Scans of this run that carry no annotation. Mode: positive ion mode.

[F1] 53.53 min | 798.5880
mz,intensity
184.014,100
185.005,26
186.073,10
780.704,4

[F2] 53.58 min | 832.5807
mz,intensity
183.996,25
385.425,3
550.325,8
649.669,11
709.500,4
719.623,5
734.811,3
773.716,100
797.051,4
814.932,5

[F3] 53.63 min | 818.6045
mz,intensity
183.975,100
508.455,3
635.760,11
759.542,48

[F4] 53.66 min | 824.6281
mz,intensity
419.380,69
540.229,57
586.240,91
598.303,56
601.726,39
615.459,81
662.930,100
726.295,55
727.055,87
806.689,59

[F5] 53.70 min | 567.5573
mz,intensity
184.072,34
240.962,17
253.263,34
254.248,74
271.273,100
281.295,50
282.278,49
298.341,22
299.306,85
509.506,45

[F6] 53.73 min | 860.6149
mz,intensity
184.068,100
185.211,3
207.916,6
308.141,7
341.226,13
522.282,14
675.629,8
739.869,9
773.454,22

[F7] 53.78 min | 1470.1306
mz,intensity
734.698,81
735.642,100
736.632,24
748.694,12
749.661,15
750.640,4
917.688,4
918.717,7
1410.184,4
1411.263,2

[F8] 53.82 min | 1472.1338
mz,intensity
125.000,4
184.073,100
185.077,22
186.077,11

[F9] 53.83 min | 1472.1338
mz,intensity
734.713,19
735.722,96
736.733,100
737.691,49
738.696,53
751.648,23
920.632,18
1215.978,19
1412.170,17
1413.163,22

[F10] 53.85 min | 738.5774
mz,intensity
125.000,8
127.004,3
184.073,100
185.077,41
186.077,42
187.081,9

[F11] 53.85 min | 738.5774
mz,intensity
183.994,100
184.981,40
185.947,42
186.969,11
480.845,2
498.415,2

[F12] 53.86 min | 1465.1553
mz,intensity
731.723,100
734.688,44
748.570,19
858.705,5
859.468,21
914.996,22
917.823,51

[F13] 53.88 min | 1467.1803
mz,intensity
731.724,42
732.700,87
733.737,8
734.716,61
735.677,41
736.694,22
749.821,13
917.828,46
918.870,100
919.822,15

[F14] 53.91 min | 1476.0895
mz,intensity
734.700,57
735.835,36
736.789,47
737.692,61
738.683,100
739.562,58
740.718,18
742.756,77
1417.187,17
1469.218,17

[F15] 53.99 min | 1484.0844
mz,intensity
694.607,32
734.589,100
735.639,98
736.715,65
737.433,7
747.822,8
748.720,20
749.738,11
750.844,10
753.668,62

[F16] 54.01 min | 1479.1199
mz,intensity
734.670,54
735.616,35
744.093,27
744.826,97
745.742,22
758.582,17
917.742,22
984.676,27
1111.296,24
1112.647,100

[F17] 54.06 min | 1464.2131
mz,intensity
714.807,9
731.668,100
732.683,92
733.675,15
734.734,17
914.647,34
915.760,85
916.796,42
917.859,6
1406.294,4

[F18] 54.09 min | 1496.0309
mz,intensity
734.645,84
735.680,100
748.723,14
749.646,11
760.646,96
761.685,99
762.776,16
774.801,13
775.721,17
1436.276,11

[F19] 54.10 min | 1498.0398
mz,intensity
734.608,40
735.657,95
736.641,100
737.667,40
748.521,30
749.652,37
750.636,34
761.654,82
762.771,96
763.783,67

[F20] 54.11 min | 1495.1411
mz,intensity
734.632,99
735.625,23
748.632,14
760.652,100
761.620,29
774.675,17
775.736,6
917.706,5
943.716,8
1435.231,5

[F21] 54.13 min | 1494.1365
mz,intensity
734.695,87
748.708,13
760.685,100
761.701,10
774.724,15
917.711,6
943.719,11
944.782,11
945.840,9
1435.264,5

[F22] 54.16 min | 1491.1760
mz,intensity
713.564,3
731.639,50
745.760,3
756.734,5
757.647,3
760.666,66
774.714,8
914.783,2
943.708,100

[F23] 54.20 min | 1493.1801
mz,intensity
731.678,46
732.663,43
733.622,9
760.634,60
761.666,69
762.674,7
775.739,11
943.744,71
944.736,100
945.823,14

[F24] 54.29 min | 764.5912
mz,intensity
125.000,3
184.073,100
185.077,41
186.077,44
187.081,11

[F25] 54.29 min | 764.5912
mz,intensity
166.101,2
183.991,100
185.075,34
186.015,44
187.114,8
499.593,5
504.506,3
525.425,3
623.617,28
666.884,7

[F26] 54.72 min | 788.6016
mz,intensity
184.044,100
185.064,30
186.088,12
522.544,2
745.689,2

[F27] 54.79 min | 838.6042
mz,intensity
183.978,40
185.074,12
186.035,8
651.841,4
652.734,4
653.626,100
654.598,3
740.789,3

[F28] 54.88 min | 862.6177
mz,intensity
184.026,100
185.101,18
186.023,9
367.333,12
478.346,15
499.191,7
651.694,13
655.652,12
677.461,14
775.703,22

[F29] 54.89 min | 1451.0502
mz,intensity
362.311,24
364.227,24
365.422,28
584.741,29
724.678,51
725.703,100
726.580,75
727.571,23
949.090,26
1310.239,12

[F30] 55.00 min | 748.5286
mz,intensity
184.063,29
364.412,15
482.508,5
606.601,34
624.542,16
625.707,14
650.778,4
703.770,15
704.637,100
705.472,25

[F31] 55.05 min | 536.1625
mz,intensity
149.045,53
167.055,17
221.084,12
223.063,11
281.051,66
299.061,100
341.017,8
344.976,23
359.028,16
415.036,42

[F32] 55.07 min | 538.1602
mz,intensity
149.045,100
151.041,25
167.055,32
281.050,48
282.051,24
283.048,55
299.061,71
300.062,35
301.058,85
346.973,42

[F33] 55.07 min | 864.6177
mz,intensity
184.073,100
185.076,22
186.078,12
207.998,6
212.827,3
262.050,13
497.003,3
573.385,4
600.797,3
679.554,4

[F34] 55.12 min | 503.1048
mz,intensity
149.045,100
167.055,30
221.084,17
239.094,8
281.051,43
299.061,69
341.017,8
344.975,46
359.027,13
415.035,9

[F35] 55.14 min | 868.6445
mz,intensity
260.063,3
385.201,2
609.245,12
685.672,9
727.706,100
792.771,11
810.595,7
851.499,6

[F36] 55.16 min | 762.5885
mz,intensity
166.895,3
184.046,100
185.207,22
186.074,8
378.324,12
522.286,11
579.715,8
726.809,14

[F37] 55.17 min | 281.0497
mz,intensity
151.133,6
167.157,17
182.149,11
205.256,14
224.233,7
245.216,60
263.311,100

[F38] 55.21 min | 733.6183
mz,intensity
184.010,100
292.262,8
293.345,4
715.678,7
733.621,14

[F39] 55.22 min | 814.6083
mz,intensity
125.000,7
127.004,2
184.073,100
185.077,38
186.077,36
187.081,8

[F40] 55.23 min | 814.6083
mz,intensity
183.987,100
185.028,40
186.018,48
187.118,11
527.507,5
529.749,5
546.506,4
629.762,4
673.677,5
794.859,4

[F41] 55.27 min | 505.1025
mz,intensity
149.045,100
151.041,28
167.055,35
281.051,32
283.048,37
299.061,41
301.058,48
346.973,47
361.025,19
417.035,25

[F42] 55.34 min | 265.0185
mz,intensity
95.131,18
111.136,44
121.005,26
123.112,18
139.030,16
149.102,14
151.170,100
153.161,42
163.153,41
167.147,63

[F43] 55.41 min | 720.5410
mz,intensity
578.652,51
579.584,100
580.299,12

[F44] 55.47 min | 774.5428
mz,intensity
184.048,28
650.657,100
651.897,4
676.668,30

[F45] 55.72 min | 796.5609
mz,intensity
370.852,4
604.619,6
616.704,100
618.733,17
634.774,50
653.669,5
654.681,2
655.683,33

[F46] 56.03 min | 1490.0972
mz,intensity
603.657,61
604.634,100
605.689,47
716.008,4
718.700,4
744.719,44
745.719,59
746.626,60
747.352,2
1320.167,5

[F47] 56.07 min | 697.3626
mz,intensity
323.305,70
340.084,58
477.499,24
551.459,21
573.718,64
599.653,100
625.925,57
655.591,43
679.524,25
680.453,46

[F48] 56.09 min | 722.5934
mz,intensity
184.099,100
185.095,45
186.105,19
482.392,3
599.749,9
600.385,7
625.888,9

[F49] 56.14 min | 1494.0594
mz,intensity
718.707,29
719.659,29
720.776,92
734.660,16
774.755,100
775.738,24
788.758,16
789.697,6
957.724,15
1434.446,7

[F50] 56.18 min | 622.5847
mz,intensity
279.272,24
364.286,43
433.227,18
510.617,18
564.656,23
565.555,63
566.496,100

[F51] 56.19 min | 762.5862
mz,intensity
184.065,100
185.096,16
186.089,13
264.297,18
378.316,13
385.283,11
523.528,9
582.705,65
594.328,10
600.595,35

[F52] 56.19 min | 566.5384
mz,intensity
107.005,17
132.843,17
133.886,16
170.108,17
262.252,40
263.255,100
264.257,35
309.005,18
425.327,29
556.175,17

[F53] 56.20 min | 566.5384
mz,intensity
209.234,14
340.197,6
380.336,7
509.418,6
510.553,100
548.645,33

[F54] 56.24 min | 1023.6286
mz,intensity
95.085,3
184.111,3
220.088,28
232.088,30
275.130,6
293.141,5
330.065,100
373.107,73
651.533,2

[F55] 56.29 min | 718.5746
mz,intensity
184.063,100
478.433,10
577.742,16
700.573,13

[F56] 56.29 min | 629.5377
mz,intensity
203.144,5
204.115,4
269.146,5
270.258,5
271.264,3
341.279,54
342.289,100
343.304,71
344.330,3
396.416,2

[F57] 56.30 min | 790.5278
mz,intensity
649.583,100
650.382,2
667.659,11
747.546,95
748.272,4

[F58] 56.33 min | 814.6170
mz,intensity
184.025,100
185.043,25
186.134,11
526.576,3
673.548,10
771.623,14

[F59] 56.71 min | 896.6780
mz,intensity
260.242,24
433.240,27
625.579,10
632.808,25
711.527,100
755.486,61
836.750,27
853.630,24
856.582,17
880.617,12

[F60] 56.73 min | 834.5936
mz,intensity
184.025,50
207.921,5
278.188,8
524.442,6
649.668,5
651.713,23
747.611,13
775.706,100
790.237,5
791.520,15

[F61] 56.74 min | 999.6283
mz,intensity
220.052,2
232.088,6
330.032,41
373.112,100
374.119,4
627.685,6
956.689,24
957.670,4

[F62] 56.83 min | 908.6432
mz,intensity
490.380,27
656.528,38
708.446,29
727.553,25
821.813,24
849.399,29
850.717,100
852.472,49
853.088,59
892.758,37

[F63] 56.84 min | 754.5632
mz,intensity
364.278,83
365.338,100
366.389,17
389.362,30
390.305,55
391.381,12
497.428,6
694.626,7
735.634,58
736.619,23

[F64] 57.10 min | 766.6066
mz,intensity
125.000,7
127.004,3
184.073,100
185.077,41
186.077,45
187.081,10

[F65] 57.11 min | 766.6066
mz,intensity
184.068,100
185.100,77
185.998,59
187.072,14
528.611,2
586.606,4
604.660,4
625.685,4

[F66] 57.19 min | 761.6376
mz,intensity
106.875,5
114.063,4
120.982,4
174.859,4
184.073,100
185.076,20
399.282,4
476.161,3
585.881,4
655.902,4

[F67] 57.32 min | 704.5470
mz,intensity
339.394,17
340.358,21
364.342,77
365.246,88
366.218,34
390.313,67
391.335,60
392.344,54
563.724,100
686.644,63

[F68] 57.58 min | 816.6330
mz,intensity
183.981,100
185.024,36
186.070,7
523.414,4
550.387,3
673.589,3
675.223,4
675.870,9
686.899,4
773.555,23

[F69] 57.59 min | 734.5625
mz,intensity
184.011,49
294.312,100
296.201,5
496.460,6
611.891,4
642.869,11

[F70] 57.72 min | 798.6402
mz,intensity
414.320,13
430.524,5
505.373,6
593.678,4
615.619,5
636.805,5
657.639,25
755.583,100
756.798,7
781.741,4

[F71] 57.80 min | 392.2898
mz,intensity
294.316,100
295.319,12
392.293,92

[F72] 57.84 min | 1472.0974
mz,intensity
361.272,18
362.395,7
392.289,11
579.533,100
622.465,8
1016.775,7
1245.003,7
1268.704,11
1296.677,11
1297.362,26

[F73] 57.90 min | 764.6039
mz,intensity
183.991,100
185.039,47
186.140,10
267.300,2
342.859,3
478.853,3
526.476,2
720.235,11
721.273,4

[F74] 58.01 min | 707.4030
mz,intensity
184.175,49
235.051,15
322.182,23
351.180,94
423.162,17
441.444,15
467.568,27
587.707,40
609.567,17
690.473,100

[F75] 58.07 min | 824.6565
mz,intensity
183.967,21
185.028,8
389.060,7
644.803,97
646.662,16
655.712,7
662.821,100
664.214,3
726.561,5
806.876,26

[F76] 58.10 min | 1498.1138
mz,intensity
655.745,18
734.702,75
735.685,77
736.771,37
748.925,16
749.665,30
762.672,100
763.811,55
796.603,16
997.090,12

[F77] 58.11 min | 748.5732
mz,intensity
184.040,100
185.082,19
330.209,11
364.367,17
435.300,9
579.519,12
606.671,60
607.672,52
650.589,19
730.636,19

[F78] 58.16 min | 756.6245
mz,intensity
146.982,56
184.073,20
365.303,12
366.309,31
367.312,19
551.502,22
573.483,44
614.553,15
615.561,100
697.475,29

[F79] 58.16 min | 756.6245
mz,intensity
390.282,4
391.285,7
392.329,4
394.400,3
576.642,2
613.663,11
614.668,20
615.646,100
697.686,11
738.709,13

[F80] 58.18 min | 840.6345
mz,intensity
184.044,100
184.973,10
185.774,3
504.499,2
556.442,4
655.725,6
764.740,7
781.891,2

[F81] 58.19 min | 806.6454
mz,intensity
184.073,100
250.253,9
252.268,7
262.253,54
264.268,49
280.263,6
282.279,5
626.586,11
628.602,5
806.640,10

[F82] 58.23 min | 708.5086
mz,intensity
439.204,9
440.206,14
495.265,45
496.268,100
551.329,16
552.331,60
607.389,2
608.392,15

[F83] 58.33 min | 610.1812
mz,intensity
149.045,23
221.084,33
239.094,19
281.051,17
285.009,50
299.061,28
355.069,100
400.984,14
415.036,10
418.995,11

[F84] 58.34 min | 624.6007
mz,intensity
235.030,8
320.249,9
444.210,15
532.788,23
561.492,24
568.359,21
582.597,57
606.732,100
607.457,27
615.464,14

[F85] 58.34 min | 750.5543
mz,intensity
95.085,9
164.008,9
184.073,33
361.272,14
495.246,7
606.547,10
607.555,46
608.559,38
609.563,100
707.493,10

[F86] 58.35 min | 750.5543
mz,intensity
364.339,8
365.307,6
387.412,3
390.324,17
606.630,24
607.625,60
608.625,100
609.649,99
663.489,6
707.541,14

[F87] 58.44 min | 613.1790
mz,intensity
283.174,8
355.008,30
356.062,96
357.052,100
358.093,96
373.115,6
374.165,10
580.128,23
594.726,35
596.035,20

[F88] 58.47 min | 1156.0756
mz,intensity
517.483,20
521.245,16
588.832,56
589.711,80
590.584,100
787.521,27
907.974,21
982.312,16
1137.958,15
1139.261,34

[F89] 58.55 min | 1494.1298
mz,intensity
605.581,88
606.606,100
607.575,52
631.622,3
734.604,4
746.637,39
747.610,75
748.647,51
760.719,6
945.742,2

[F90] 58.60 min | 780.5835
mz,intensity
390.265,40
391.375,16
392.299,13
393.357,14
394.375,13
588.710,10
600.594,100
618.648,74
639.690,29
762.625,19

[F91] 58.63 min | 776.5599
mz,intensity
184.028,42
385.333,9
392.360,74
434.236,6
596.558,9
653.789,17
715.465,7
733.579,100
746.750,7
758.587,27

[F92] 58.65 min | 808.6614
mz,intensity
124.999,3
184.073,100
185.077,13
186.077,9
264.267,3

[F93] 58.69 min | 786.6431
mz,intensity
184.105,29
294.368,100
296.259,12
399.451,3
448.402,4
632.599,5
662.686,4
726.557,3
727.724,8
743.574,4

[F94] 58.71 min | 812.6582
mz,intensity
184.011,71
207.974,32
605.583,28
627.623,100
714.713,65
725.681,34
752.708,21
753.649,65
754.763,18
794.813,57

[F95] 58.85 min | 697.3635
mz,intensity
311.294,100
418.670,6
600.523,26
641.532,6
661.871,3

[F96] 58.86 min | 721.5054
mz,intensity
183.997,11
579.585,15
580.594,100
581.220,4
703.667,3

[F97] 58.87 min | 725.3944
mz,intensity
386.421,10
412.175,7
600.662,9
601.571,32
627.656,41
667.200,12
680.562,7
681.649,100
682.588,11
706.766,19

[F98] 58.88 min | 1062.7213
mz,intensity
424.218,23
450.057,14
478.301,19
479.335,13
480.292,23
498.405,100
641.632,50
814.606,16
1044.912,28
1045.883,14

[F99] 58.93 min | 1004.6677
mz,intensity
219.138,29
330.144,22
373.095,38
384.325,28
550.447,35
780.522,25
786.597,50
834.724,45
836.643,29
948.753,100

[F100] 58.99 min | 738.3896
mz,intensity
120.966,8
146.981,9
164.008,10
184.073,100
185.077,35
186.077,32
264.268,19
266.284,7
294.315,38
295.319,35

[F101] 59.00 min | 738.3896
mz,intensity
184.176,17
294.349,41
295.322,53
307.226,17
591.665,79
592.586,13
593.691,14
613.664,100
678.555,27
694.723,13

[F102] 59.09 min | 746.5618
mz,intensity
167.928,10
184.115,100
463.309,55
478.366,16
572.524,14
577.745,27
605.777,23
645.766,20
715.845,26
729.609,20

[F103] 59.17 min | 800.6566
mz,intensity
507.370,26
602.651,31
620.696,31
637.592,17
638.731,31
659.516,42
740.664,15
741.881,44
757.511,100
782.137,47

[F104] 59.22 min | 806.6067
mz,intensity
95.085,5
184.073,100
185.077,12
292.299,4
390.276,7
391.279,5
417.335,24
418.339,30
497.307,53
551.354,25

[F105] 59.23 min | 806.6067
mz,intensity
184.122,2
390.352,4
497.376,100
523.495,3
525.455,2
551.456,46
552.363,2
579.559,2
627.511,4
789.657,3

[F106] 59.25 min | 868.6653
mz,intensity
183.999,100
185.025,20
186.105,9
525.522,3
584.328,5
661.737,5
683.620,7
770.649,6
781.644,4
809.608,5

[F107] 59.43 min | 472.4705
mz,intensity
121.101,100

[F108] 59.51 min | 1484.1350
mz,intensity
389.336,13
392.316,30
563.645,3
639.705,13
704.719,19
748.705,6
762.764,3
780.618,100
954.935,10
1030.926,15

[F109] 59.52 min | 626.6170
mz,intensity
314.341,30
339.352,100
340.332,97
341.377,52
549.708,32
563.607,48
581.719,82
582.470,27
608.664,68
609.405,74

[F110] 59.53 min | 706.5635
mz,intensity
95.085,3
184.073,100
294.315,3
295.318,5
313.273,59
314.276,87
315.279,46
392.291,8
393.293,13
394.298,8

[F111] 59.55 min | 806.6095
mz,intensity
184.009,100
390.357,19
497.412,6
523.442,52
525.396,23
551.195,11
626.678,22
645.055,9
763.813,10
788.791,12

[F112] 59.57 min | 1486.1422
mz,intensity
389.297,18
392.287,49
393.285,21
704.592,15
705.613,19
706.666,12
780.685,62
781.686,100
782.666,65
1033.012,11

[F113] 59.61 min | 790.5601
mz,intensity
183.999,100
184.871,3
186.016,3
262.240,4
506.475,3
605.575,17
610.718,24
628.699,8
649.662,4
747.552,3

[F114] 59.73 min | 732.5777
mz,intensity
184.073,100
185.077,3
339.289,4
340.292,7
341.293,3
364.260,3
365.264,4
367.320,17
368.323,26
369.326,20

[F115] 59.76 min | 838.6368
mz,intensity
184.123,10
472.103,2
653.751,5
655.551,13
779.672,100
820.401,3
821.304,2

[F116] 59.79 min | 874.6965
mz,intensity
184.012,28
315.196,17
492.534,17
527.366,18
668.756,26
689.650,30
733.480,40
811.842,29
815.628,100
856.818,33

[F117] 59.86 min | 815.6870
mz,intensity
183.989,100
184.934,27
186.081,6
630.767,4
717.490,4
756.584,7
797.836,41

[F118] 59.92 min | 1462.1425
mz,intensity
392.296,44
393.324,19
394.393,13
590.704,18
730.605,66
731.610,100
732.591,52
953.598,14
981.922,37
983.010,48

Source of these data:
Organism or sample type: Mus musculus
Instrument: LTQ Orbitrap Velos
Method: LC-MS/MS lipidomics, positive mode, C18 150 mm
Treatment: mock (PBS)
Time: 2 days
Strain: C57BL/6J
Extract: MPLEx chloroform/methanol, lipid phase
Material: brain cortex
Project: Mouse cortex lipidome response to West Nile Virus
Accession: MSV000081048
